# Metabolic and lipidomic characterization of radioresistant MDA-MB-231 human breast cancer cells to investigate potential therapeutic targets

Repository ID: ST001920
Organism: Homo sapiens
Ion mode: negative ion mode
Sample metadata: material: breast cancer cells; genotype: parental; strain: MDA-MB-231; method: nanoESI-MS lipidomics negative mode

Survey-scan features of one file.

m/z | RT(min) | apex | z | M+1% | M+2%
622.3 | 0.27 | 2.2e3 | - | - | -
575.7 | 0.27 | 2.2e3 | - | - | -
759.7 | 0.27 | 5.2e3 | - | - | -
805.6 | 0.27 | 3.5e3 | - | - | -
552.3 | 0.27 | 3.3e3 | - | - | -
625.9 | 0.27 | 2.5e3 | - | - | -
634.9 | 0.27 | 2.5e3 | - | - | -
1038.7 | 0.27 | 2.3e3 | - | - | -
483.1 | 0.27 | 2.2e3 | - | - | -
559.2 | 0.27 | 5.6e3 | - | - | -
591.1 | 0.27 | 4.5e3 | - | - | -
888.6 | 0.27 | 4.1e3 | 1 | 84 | -
632.2 | 0.27 | 4.0e3 | - | - | -
762.4 | 0.27 | 3.4e3 | - | - | -
582.3 | 0.28 | 5.4e3 | - | - | -
609.6 | 0.28 | 4.8e3 | - | - | -
578.5 | 0.28 | 4.1e3 | - | - | -
888.1 | 0.28 | 4.1e3 | - | - | -
774.5 | 0.28 | 3.1e3 | - | - | -
533.1 | 0.28 | 3.1e3 | - | - | -
750.6 | 0.28 | 2.4e3 | - | - | -
568.3 | 0.28 | 5.5e3 | - | - | -
583.6 | 0.28 | 5.2e3 | - | - | -
595.2 | 0.28 | 4.8e3 | - | - | -
790.5 | 0.28 | 4.0e3 | - | - | -
834.5 | 0.28 | 3.1e3 | - | - | -
790.0 | 0.28 | 2.3e3 | - | - | -
1038.1 | 0.28 | 2.1e3 | - | - | -
607.1 | 0.28 | 4.4e3 | - | - | -
809.6 | 0.28 | 3.2e3 | - | - | -
818.2 | 0.28 | 3.1e3 | - | - | -
746.6 | 0.28 | 3.0e3 | - | - | -
581.9 | 0.28 | 2.8e3 | - | - | -
776.5 | 0.28 | 2.8e3 | - | - | -
1038.2 | 0.28 | 2.4e3 | - | - | -
637.1 | 0.28 | 2.2e3 | - | - | -
857.6 | 0.28 | 2.2e3 | - | - | -
1068.8 | 0.28 | 2.1e3 | - | - | -
721.6 | 0.28 | 2.1e3 | - | - | -
588.1 | 0.28 | 4.8e3 | - | - | -
784.2 | 0.28 | 3.6e3 | - | - | -
577.1 | 0.28 | 3.1e3 | - | - | -
626.2 | 0.28 | 2.7e3 | - | - | -
749.6 | 0.28 | 2.2e3 | - | - | -
608.2 | 0.29 | 5.7e3 | - | - | -
540.1 | 0.29 | 3.7e3 | - | - | -
861.5 | 0.29 | 3.4e3 | 1 | 50 | -
569.2 | 0.29 | 3.2e3 | 1 | 56 | -
533.5 | 0.29 | 2.2e3 | - | - | -
592.2 | 0.29 | 5.5e3 | - | - | -
538.6 | 0.29 | 4.3e3 | - | - | -
718.6 | 0.29 | 3.4e3 | - | - | -
581.2 | 0.29 | 3.0e3 | - | - | -
819.4 | 0.29 | 2.6e3 | - | - | -
641.9 | 0.29 | 2.4e3 | - | - | -
837.5 | 0.29 | 2.3e3 | - | - | -
835.6 | 0.29 | 5.1e3 | - | - | -
637.9 | 0.29 | 2.2e3 | - | - | -
637.1 | 0.29 | 2.1e3 | - | - | -
638.0 | 0.29 | 2.1e3 | - | - | -
538.9 | 0.29 | 4.9e3 | - | - | -
748.6 | 0.29 | 4.7e3 | - | - | -
576.7 | 0.29 | 2.7e3 | - | - | -
626.2 | 0.29 | 2.6e3 | - | - | -
863.7 | 0.29 | 5.6e3 | - | - | -
785.2 | 0.29 | 5.2e3 | - | - | -
508.8 | 0.29 | 4.7e3 | - | - | -
567.4 | 0.29 | 4.2e3 | - | - | -
579.2 | 0.29 | 3.4e3 | - | - | -
833.5 | 0.29 | 3.1e3 | - | - | -
750.6 | 0.29 | 2.9e3 | - | - | -
775.6 | 0.29 | 2.8e3 | - | - | -
719.8 | 0.29 | 2.6e3 | - | - | -
556.4 | 0.30 | 3.1e3 | - | - | -
1064.7 | 0.30 | 2.7e3 | - | - | -
532.9 | 0.30 | 2.4e3 | - | - | -
792.4 | 0.30 | 2.1e3 | - | - | -
611.3 | 0.30 | 5.4e3 | - | - | -
831.5 | 0.30 | 2.8e3 | - | - | -
631.0 | 0.30 | 2.7e3 | - | - | -
639.6 | 0.30 | 2.6e3 | - | - | -
1064.6 | 0.30 | 2.6e3 | - | - | -
1040.6 | 0.30 | 2.6e3 | 1 | 88 | -
791.5 | 0.30 | 2.4e3 | - | - | -
634.0 | 0.30 | 2.4e3 | - | - | -
631.4 | 0.30 | 2.3e3 | - | - | -
523.2 | 0.30 | 2.2e3 | - | - | -
807.8 | 0.30 | 5.1e3 | - | - | -
550.2 | 0.30 | 4.5e3 | - | - | -
549.2 | 0.30 | 3.8e3 | - | - | -
534.1 | 0.30 | 3.4e3 | - | - | -
618.3 | 0.30 | 3.3e3 | - | - | -
862.7 | 0.30 | 2.7e3 | - | - | -
614.5 | 0.30 | 2.4e3 | - | - | -
883.6 | 0.30 | 2.4e3 | - | - | -
635.3 | 0.30 | 2.2e3 | - | - | -
783.8 | 0.30 | 3.3e3 | - | - | -
759.6 | 0.30 | 5.7e3 | - | - | -
593.4 | 0.30 | 3.5e3 | - | - | -
805.4 | 0.30 | 3.5e3 | - | - | -
